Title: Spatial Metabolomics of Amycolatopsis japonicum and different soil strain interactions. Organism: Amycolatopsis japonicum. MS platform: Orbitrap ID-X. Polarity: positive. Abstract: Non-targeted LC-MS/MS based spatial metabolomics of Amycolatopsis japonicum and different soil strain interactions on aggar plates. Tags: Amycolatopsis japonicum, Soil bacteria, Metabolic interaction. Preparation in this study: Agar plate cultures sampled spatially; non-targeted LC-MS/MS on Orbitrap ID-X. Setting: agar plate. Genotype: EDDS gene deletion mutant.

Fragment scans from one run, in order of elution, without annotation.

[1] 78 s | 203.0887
69.0694; 0.155 | 86.0959; 1.000 | 203.0887; 0.426

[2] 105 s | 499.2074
225.0913; 0.961 | 243.1019; 1.000 | 269.0824; 0.458 | 287.0919; 0.288 | 499.2070; 0.270

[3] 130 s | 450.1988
70.0647; 0.047 | 84.0806; 0.073 | 222.1217; 1.000 | 223.1062; 0.104 | 226.0690; 0.246 | 268.1271; 0.060

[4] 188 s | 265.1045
55.0541; 0.129 | 72.0806; 1.000 | 120.0807; 0.158 | 166.0864; 0.043

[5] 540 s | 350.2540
87.0622; 0.228 | 91.0207; 0.181 | 105.0728; 0.502 | 107.0524; 0.095 | 109.0314; 0.110 | 115.0936; 0.786 | 133.1043; 0.927 | 135.0834; 0.227 | 143.0887; 0.642 | 171.1201; 1.000

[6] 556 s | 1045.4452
173.0206; 0.233 | 261.0362; 0.392 | 335.0733; 1.000 | 369.2625; 0.063 | 387.2734; 0.056

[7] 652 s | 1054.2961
149.0449; 0.490 | 221.0847; 0.575 | 225.0433; 0.342 | 239.0953; 0.470 | 281.0522; 0.426 | 285.0106; 0.290 | 299.0625; 0.835 | 355.0705; 1.000 | 356.0712; 0.476 | 359.0286; 0.387

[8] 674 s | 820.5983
89.0600; 1.000 | 131.0710; 0.060 | 133.0867; 0.925 | 177.1134; 0.239 | 221.1404; 0.082 | 635.3901; 0.317 | 820.6070; 0.133

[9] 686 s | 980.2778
149.0446; 0.486 | 221.0844; 0.521 | 225.0429; 0.374 | 239.0949; 0.395 | 281.0513; 0.455 | 299.0619; 1.000 | 355.0694; 0.696 | 359.0280; 0.662 | 415.0365; 0.268 | 429.0883; 0.540

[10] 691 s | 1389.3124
139.9945; 0.803 | 142.8970; 0.675 | 186.8546; 0.698 | 403.6563; 0.844 | 657.2655; 0.953 | 744.6105; 0.964 | 773.5043; 1.000

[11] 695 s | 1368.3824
149.0447; 0.240 | 281.0512; 0.223 | 285.0099; 0.506 | 299.0620; 0.502 | 341.0176; 0.211 | 355.0693; 1.000 | 356.0700; 0.408 | 359.0279; 0.599 | 371.1004; 0.209 | 429.0880; 0.311

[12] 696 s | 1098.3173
559.5164; 0.512 | 560.5199; 1.000 | 561.5230; 0.505

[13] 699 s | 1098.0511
559.5168; 0.508 | 560.5201; 1.000 | 561.5231; 0.511

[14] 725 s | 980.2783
149.0448; 0.512 | 221.0846; 0.555 | 225.0431; 0.349 | 239.0951; 0.399 | 281.0515; 0.521 | 299.0621; 1.000 | 341.0180; 0.284 | 355.0697; 0.742 | 359.0283; 0.698 | 429.0887; 0.572

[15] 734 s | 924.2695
149.0443; 0.148 | 223.0633; 0.138 | 281.0510; 0.174 | 285.0095; 0.362 | 299.0617; 0.341 | 341.0168; 0.169 | 355.0689; 1.000 | 359.0274; 0.436 | 371.1002; 0.296 | 429.0879; 0.312

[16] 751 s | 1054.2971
149.0447; 0.526 | 221.0843; 0.596 | 225.0428; 0.360 | 239.0947; 0.436 | 281.0510; 0.440 | 299.0616; 0.811 | 300.0623; 0.301 | 355.0688; 1.000 | 356.0696; 0.526 | 359.0274; 0.458

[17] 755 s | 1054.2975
149.0445; 0.476 | 221.0842; 0.563 | 225.0428; 0.344 | 239.0945; 0.431 | 281.0510; 0.386 | 299.0615; 0.769 | 300.0621; 0.286 | 355.0687; 1.000 | 356.0693; 0.524 | 359.0273; 0.447

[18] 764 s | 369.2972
64.9772; 0.067 | 154.1425; 0.060 | 182.1257; 0.053 | 196.1939; 0.055 | 369.2982; 1.000

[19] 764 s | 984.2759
167.0554; 0.489 | 225.0429; 0.378 | 239.0947; 0.804 | 299.0617; 1.000 | 300.0622; 0.649 | 301.0596; 0.816 | 355.0687; 0.384 | 357.0669; 0.495 | 359.0274; 0.500 | 361.0253; 0.610

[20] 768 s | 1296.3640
149.0442; 0.299 | 281.0510; 0.227 | 285.0093; 0.523 | 299.0614; 0.498 | 355.0688; 1.000 | 356.0691; 0.409 | 357.0670; 0.293 | 359.0274; 0.563 | 371.1003; 0.228 | 429.0876; 0.300

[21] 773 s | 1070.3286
281.0515; 0.207 | 285.0099; 0.458 | 299.0620; 0.395 | 341.0178; 0.200 | 355.0696; 1.000 | 356.0703; 0.469 | 359.0282; 0.511 | 360.0284; 0.238 | 371.1008; 0.255 | 429.0887; 0.240

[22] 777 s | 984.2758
149.0445; 0.803 | 221.0842; 0.689 | 239.0945; 0.519 | 299.0613; 1.000 | 300.0621; 0.538 | 301.0593; 0.753 | 355.0687; 0.553 | 357.0668; 0.662 | 361.0252; 0.650 | 431.0857; 0.565

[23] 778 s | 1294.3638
149.0442; 0.215 | 281.0508; 0.242 | 285.0094; 0.452 | 299.0615; 0.492 | 355.0687; 1.000 | 356.0690; 0.392 | 357.0670; 0.281 | 359.0275; 0.537 | 371.1001; 0.209 | 429.0880; 0.291

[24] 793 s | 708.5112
383.1474; 0.084 | 439.2110; 0.331 | 495.2741; 1.000 | 551.3381; 0.636 | 607.4014; 0.515 | 663.4649; 0.409 | 708.5104; 0.043

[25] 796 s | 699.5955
83.0865; 0.072 | 85.1022; 0.099 | 89.0066; 0.046 | 97.1023; 0.105 | 105.0017; 1.000 | 111.1181; 0.053 | 429.3108; 0.137 | 699.5954; 0.064

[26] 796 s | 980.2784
149.0447; 0.493 | 221.0843; 0.557 | 225.0428; 0.369 | 239.0947; 0.390 | 281.0512; 0.520 | 299.0617; 1.000 | 355.0691; 0.739 | 359.0277; 0.729 | 415.0361; 0.272 | 429.0880; 0.538

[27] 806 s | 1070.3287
149.0445; 0.152 | 268.9783; 0.135 | 281.0511; 0.188 | 285.0096; 0.406 | 299.0617; 0.352 | 341.0172; 0.197 | 355.0690; 1.000 | 359.0276; 0.478 | 371.1004; 0.285 | 429.0880; 0.313

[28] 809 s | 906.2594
149.0448; 0.480 | 221.0847; 0.505 | 239.0954; 0.395 | 299.0626; 0.567 | 355.0701; 1.000 | 356.0706; 0.709 | 359.0291; 0.707 | 360.0284; 0.382 | 429.0899; 0.624 | 430.0905; 0.714

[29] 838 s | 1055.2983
149.0448; 0.731 | 221.0848; 0.830 | 225.0431; 0.478 | 239.0954; 0.556 | 299.0626; 1.000 | 300.0635; 0.473 | 301.0607; 0.607 | 355.0703; 0.947 | 356.0708; 0.717 | 357.0686; 0.992
